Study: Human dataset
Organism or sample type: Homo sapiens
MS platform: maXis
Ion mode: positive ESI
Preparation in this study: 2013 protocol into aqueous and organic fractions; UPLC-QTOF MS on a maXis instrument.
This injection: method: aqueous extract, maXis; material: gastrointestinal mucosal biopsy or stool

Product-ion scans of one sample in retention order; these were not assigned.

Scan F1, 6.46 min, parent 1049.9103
424.188 999
159.088 872
120.077 838
452.185 789
129.099 749
136.073 722
565.265 674
244.101 422
823.348 389
453.185 384
110.068 322
537.272 319
235.101 317
490.164 295
165.097 277
130.063 265
101.067 236
411.160 216
280.120 210
213.083 203
695.315 196
425.196 191
397.230 188
227.098 182
492.251 175
375.141 168
566.268 166
211.141 165

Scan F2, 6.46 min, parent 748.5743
129.099 999
136.073 784
110.069 763
159.088 740
120.078 577
130.062 398
183.145 323
267.104 203
132.078 172
298.170 166
186.119 165
396.261 142
211.139 133
143.115 131
201.118 130
227.096 129
171.109 126
242.111 125
199.104 124
242.181 124
215.134 124
213.154 114
173.124 114
137.076 113
155.079 113
270.102 113
209.088 112
187.102 109

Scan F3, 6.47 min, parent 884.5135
136.073 999
129.100 843
159.088 740
110.069 666
130.062 472
120.078 461
183.145 268
173.124 243
227.097 188
296.141 175
267.102 163
242.106 156
396.264 151
201.118 148
242.183 142
199.104 139
355.189 136
542.231 136
324.137 135
155.077 131
235.103 126
132.079 121
404.161 120
509.341 119
211.139 118
537.340 117
243.126 116
298.169 114

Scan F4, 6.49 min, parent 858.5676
136.075 999
129.102 916
110.071 859
159.091 775
130.065 725
120.080 418
183.147 325
267.108 239
199.106 209
396.268 189
227.100 186
537.345 182
201.123 174
242.111 173
298.173 167
173.129 162
240.134 155
211.143 153
102.053 148
270.108 140
239.112 138
376.170 137
355.194 135
185.091 135
130.105 134
132.079 134
213.086 133
226.115 127

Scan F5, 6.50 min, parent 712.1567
129.102 999
136.075 808
110.071 771
159.090 673
120.080 563
130.065 387
183.148 249
199.108 226
396.268 174
223.107 174
201.121 168
211.144 156
155.082 144
143.118 142
171.112 141
509.350 139
227.101 139
137.080 137
132.080 133
242.185 126
298.173 125
267.108 125
186.122 124
169.132 124
296.149 117
251.101 115
173.127 113
356.144 111

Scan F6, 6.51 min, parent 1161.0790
129.102 999
120.080 473
136.075 392
233.163 323
159.092 310
226.117 241
244.093 233
187.108 211
228.168 203
356.227 186
243.135 181
215.137 175
130.064 172
390.196 161
183.149 151
201.124 150
110.071 148
276.134 147
656.844 146
284.121 140
261.159 140
215.101 137
730.899 136
129.065 134
656.338 134
457.226 133
169.096 126
239.112 125

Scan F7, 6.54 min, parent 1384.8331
120.077 999
136.072 903
284.118 825
129.100 755
189.119 496
110.068 362
912.455 340
684.857 314
684.596 293
226.149 289
132.098 267
649.832 266
656.322 259
171.111 258
731.128 257
249.157 251
157.129 229
712.873 226
167.079 223
628.719 220
656.582 217
157.094 209
369.207 207
201.117 202
397.201 200
974.500 200
912.789 194
143.113 182

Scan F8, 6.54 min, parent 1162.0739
129.099 999
136.071 561
120.078 389
110.068 294
284.119 291
226.149 269
632.049 237
187.105 235
183.108 226
191.114 201
215.098 201
632.311 188
231.093 181
261.152 180
656.318 180
649.570 180
656.831 180
189.120 176
249.113 167
598.349 167
183.144 163
173.120 162
226.113 158
143.113 153
912.786 145
390.198 139
171.108 138
577.156 137

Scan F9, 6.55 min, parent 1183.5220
120.077 999
129.100 703
136.073 683
110.069 446
284.117 441
183.146 276
169.092 274
226.114 261
103.052 237
159.071 219
102.052 216
731.124 207
656.823 206
684.844 205
266.156 202
189.120 190
369.206 190
129.064 180
143.113 180
130.063 175
183.109 174
249.150 173
397.202 173
325.179 169
581.273 167
245.078 164
913.137 161
656.575 159

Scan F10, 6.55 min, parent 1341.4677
120.078 999
136.073 695
129.099 531
110.069 335
284.116 260
189.118 215
685.100 214
684.844 211
143.115 209
200.093 205
912.793 186
129.063 176
974.502 176
656.327 171
212.138 165
132.099 163
277.145 163
226.114 161
785.674 158
631.807 157
712.859 155
152.054 148
101.069 146
874.763 143
738.003 142
200.135 142
973.823 140
369.209 139

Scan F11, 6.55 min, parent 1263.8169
129.099 999
136.073 730
120.078 593
284.119 580
110.068 258
804.392 249
143.114 247
684.843 240
685.106 237
189.117 236
185.089 209
912.794 209
713.119 202
200.100 194
654.814 190
678.101 184
649.582 181
875.116 179
203.098 171
191.114 170
244.087 170
155.116 169
280.156 167
712.863 165
397.200 165
405.203 165
201.121 164
173.123 163

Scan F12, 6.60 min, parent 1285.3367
120.082 999
129.104 670
284.126 648
136.077 532
191.119 288
226.121 286
189.125 281
685.124 249
730.900 248
875.124 240
656.845 240
219.113 236
397.212 225
143.119 220
132.102 219
110.073 208
200.105 204
1048.100 202
632.077 194
129.066 191
285.131 180
201.126 178
403.163 173
712.890 160
912.498 159
731.162 158
169.100 155
1047.134 151
